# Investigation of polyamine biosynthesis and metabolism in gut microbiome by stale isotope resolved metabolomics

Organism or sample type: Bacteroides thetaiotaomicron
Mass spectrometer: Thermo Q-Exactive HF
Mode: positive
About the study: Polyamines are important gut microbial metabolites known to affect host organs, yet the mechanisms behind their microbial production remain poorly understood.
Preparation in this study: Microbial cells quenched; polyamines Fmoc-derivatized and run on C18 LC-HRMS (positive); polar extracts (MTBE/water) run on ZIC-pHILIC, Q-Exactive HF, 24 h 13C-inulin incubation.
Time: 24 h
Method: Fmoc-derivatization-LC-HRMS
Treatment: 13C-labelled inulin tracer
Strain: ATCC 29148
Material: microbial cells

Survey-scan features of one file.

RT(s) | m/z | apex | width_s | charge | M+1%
529 | 491.149 | 1.9e6 | 19 | 1 | 36
529 | 688.745 | 1.4e6 | 8 | 2 | 60
529 | 406.209 | 8.2e5 | 7 | - | -
530 | 201.071 | 4.0e6 | 25 | - | -
530 | 384.227 | 1.7e6 | 10 | - | -
530 | 159.149 | 1.6e6 | 7 | - | -
530 | 205.538 | 1.6e6 | 18 | 2 | 30
530 | 104.071 | 1.5e6 | 10 | - | -
530 | 312.159 | 1.2e6 | 15 | - | -
530 | 327.337 | 9.8e5 | 12 | - | -
530 | 88.024 | 9.6e5 | 10 | - | -
530 | 326.139 | 9.0e5 | 7 | - | -
530 | 193.101 | 8.1e5 | 12 | - | -
530 | 206.557 | 3.8e6 | 10 | 2 | 25
530 | 197.552 | 2.6e6 | 6 | - | -
530 | 699.338 | 1.9e6 | 9 | - | -
530 | 445.176 | 1.6e6 | 9 | - | -
530 | 188.547 | 1.1e6 | 22 | - | -
530 | 186.132 | 9.2e5 | 9 | - | -
530 | 218.046 | 8.8e5 | 8 | - | -
530 | 522.260 | 7.7e5 | 10 | - | -
531 | 218.567 | 5.4e6 | 22 | - | -
531 | 519.677 | 1.4e6 | 8 | 2 | 103
531 | 688.243 | 1.1e6 | 11 | - | -
531 | 212.065 | 1.0e6 | 8 | - | -
532 | 217.046 | 4.5e6 | 27 | 2 | 32
532 | 351.112 | 1.5e6 | 10 | - | -
532 | 229.573 | 3.2e6 | 23 | 2 | 38
532 | 286.573 | 2.6e6 | 8 | 2 | 47
532 | 455.138 | 1.5e6 | 6 | 2 | 54
532 | 182.081 | 1.2e6 | 8 | - | -
532 | 351.614 | 1.1e6 | 5 | - | -
532 | 163.039 | 9.0e5 | 48 | - | -
532 | 171.558 | 7.9e5 | 4 | - | -
533 | 421.134 | 3.4e6 | 25 | 1 | 32
533 | 483.192 | 1.6e6 | 7 | - | -
533 | 433.085 | 1.6e6 | 28 | - | -
533 | 688.336 | 1.5e6 | 7 | - | -
533 | 179.547 | 1.4e6 | 3 | - | -
533 | 168.039 | 1.2e6 | 4 | - | -
533 | 441.079 | 1.2e6 | 11 | - | -
533 | 188.552 | 1.0e6 | 5 | - | -
533 | 575.212 | 9.9e5 | 9 | 2 | 83
533 | 463.206 | 8.5e5 | 11 | - | -
534 | 392.058 | 2.3e6 | 21 | - | -
534 | 177.044 | 1.3e6 | 9 | - | -
534 | 98.512 | 4.0e6 | 8 | - | -
535 | 459.189 | 3.0e6 | 9 | 1 | 30
536 | 371.281 | 1.1e6 | 26 | - | -
536 | 169.047 | 1.0e6 | 27 | - | -
536 | 462.202 | 2.6e6 | 11 | - | -
536 | 427.126 | 8.5e5 | 9 | - | -
537 | 381.181 | 1.9e6 | 10 | 1 | 29
537 | 353.186 | 1.5e6 | 14 | - | -
537 | 468.155 | 1.1e6 | 6 | - | -
537 | 277.594 | 9.9e5 | 7 | - | -
538 | 406.646 | 8.9e5 | 9 | - | -
538 | 540.168 | 7.6e5 | 7 | - | -
539 | 155.541 | 3.4e6 | 8 | 2 | 22
539 | 158.044 | 3.3e6 | 10 | - | -
539 | 223.059 | 1.9e6 | 7 | 2 | 35
539 | 146.536 | 1.4e6 | 8 | - | -
539 | 236.565 | 1.3e6 | 9 | 2 | 36
539 | 154.522 | 9.9e5 | 5 | - | -
539 | 476.144 | 5.7e6 | 8 | 2 | 57
539 | 426.610 | 2.7e6 | 7 | 2 | 69
539 | 167.086 | 2.0e6 | 8 | 1 | 18
539 | 159.060 | 1.2e6 | 9 | 2 | 31
539 | 222.040 | 8.3e5 | 7 | - | -
539 | 194.073 | 7.9e5 | 11 | - | -
540 | 453.239 | 6.3e6 | 9 | 1 | 32
540 | 110.020 | 2.4e6 | 11 | - | -
540 | 446.421 | 2.3e6 | 9 | - | -
540 | 367.118 | 2.0e6 | 8 | 1 | 26
540 | 178.557 | 1.6e6 | 11 | - | -
540 | 391.284 | 1.4e6 | 11 | 1 | 36
540 | 733.620 | 1.3e6 | 6 | 1 | 56
540 | 460.223 | 9.4e5 | 10 | - | -
540 | 234.567 | 8.9e5 | 6 | - | -
540 | 468.656 | 8.4e5 | 7 | - | -
540 | 243.573 | 7.7e5 | 8 | 2 | 41
540 | 189.039 | 3.9e6 | 9 | 1 | 8
540 | 166.030 | 1.8e6 | 9 | - | -
540 | 166.078 | 1.5e6 | 9 | 1 | 21
540 | 315.102 | 9.9e5 | 9 | - | -
540 | 257.150 | 8.3e5 | 10 | - | -
541 | 214.054 | 1.9e6 | 7 | - | -
541 | 176.055 | 1.3e6 | 7 | - | -
542 | 414.215 | 1.1e6 | 10 | - | -
542 | 447.424 | 7.9e5 | 8 | - | -
542 | 314.342 | 1.8e6 | 11 | 1 | 25
542 | 102.013 | 9.3e5 | 29 | - | -
542 | 88.024 | 7.9e5 | 5 | - | -
543 | 711.237 | 1.2e6 | 4 | 2 | 82
543 | 76.040 | 1.0e6 | 10 | - | -
543 | 393.286 | 7.3e6 | 9 | 1 | 26
543 | 398.242 | 4.0e6 | 9 | 1 | 24
543 | 493.138 | 1.4e6 | 7 | 2 | 47
543 | 130.008 | 1.2e6 | 29 | - | -
544 | 309.326 | 4.0e6 | 10 | 1 | 25
